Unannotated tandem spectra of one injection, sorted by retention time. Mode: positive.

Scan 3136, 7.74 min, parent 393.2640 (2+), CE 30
m/z = 740.4656, 723.4340, 177.1119, 133.0859, 103.0389, 89.0598, 87.0441, 84.0526, 83.0494, 70.0657
INTENSITY = 149, 157, 259, 582, 168, 1000, 335, 85, 262, 122

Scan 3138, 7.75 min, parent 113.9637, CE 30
m/z = 74.9917, 74.9059, 63.0740, 53.0513
INTENSITY = 626, 1000, 634, 670

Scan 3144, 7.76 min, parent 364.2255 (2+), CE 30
m/z = 347.1985, 177.1120, 133.0859, 103.0753, 103.0390, 102.0676, 89.0598, 87.0442, 73.0288, 59.0498
INTENSITY = 217, 241, 552, 192, 744, 162, 1000, 380, 193, 188

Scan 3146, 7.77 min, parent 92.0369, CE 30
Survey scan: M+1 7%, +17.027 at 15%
m/z = 89.0021, 59.9309, 52.0189
INTENSITY = 1000, 254, 529

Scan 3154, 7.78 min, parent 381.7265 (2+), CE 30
m/z = 613.3415, 569.3148, 525.2878, 373.2134, 265.8820, 188.1034, 177.1117, 133.0857, 89.0598, 87.0441
INTENSITY = 237, 326, 219, 325, 551, 197, 169, 505, 1000, 169

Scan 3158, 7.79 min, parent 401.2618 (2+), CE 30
m/z = 384.7364, 384.2359, 362.2220, 177.1118, 133.0859, 97.4253, 89.0597, 87.0442, 80.0548, 73.0287
INTENSITY = 94, 261, 182, 184, 550, 126, 1000, 139, 108, 198

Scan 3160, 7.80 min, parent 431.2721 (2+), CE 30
m/z = 414.2570, 413.7533, 228.6436, 177.1120, 133.0858, 131.0703, 89.0597, 87.0441, 80.0547, 73.0289
INTENSITY = 88, 233, 74, 131, 364, 91, 730, 1000, 79, 101

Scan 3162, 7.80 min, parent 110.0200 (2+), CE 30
m/z = 162.0216, 97.4281, 97.4228, 97.2743, 75.2975, 68.2818, 68.2779, 57.5979
INTENSITY = 185, 248, 403, 219, 188, 1000, 367, 169

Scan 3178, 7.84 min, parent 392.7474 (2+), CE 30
m/z = 221.1382, 199.1249, 177.1121, 150.0267, 149.0233, 133.0858, 89.0597, 87.0441, 80.0547, 73.0288
INTENSITY = 137, 112, 234, 146, 268, 514, 1000, 242, 109, 167

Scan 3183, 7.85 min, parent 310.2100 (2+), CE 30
m/z = 462.3073, 346.2242, 310.2119, 158.1175, 116.0704, 98.0965, 97.4275, 72.0812, 68.2274, 68.2234
INTENSITY = 336, 129, 1000, 311, 295, 177, 136, 154, 202, 167

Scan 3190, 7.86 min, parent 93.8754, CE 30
m/z = 67.0546, 55.0203, 53.0393
INTENSITY = 1000, 681, 882

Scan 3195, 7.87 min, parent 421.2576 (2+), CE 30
m/z = 404.7347, 404.2332, 241.1354, 177.1119, 133.0858, 99.0439, 89.0597, 87.0441, 69.0339, 68.1071
INTENSITY = 151, 387, 115, 120, 507, 128, 1000, 383, 208, 113

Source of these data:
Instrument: Thermo Scientific Q Exactive Plus
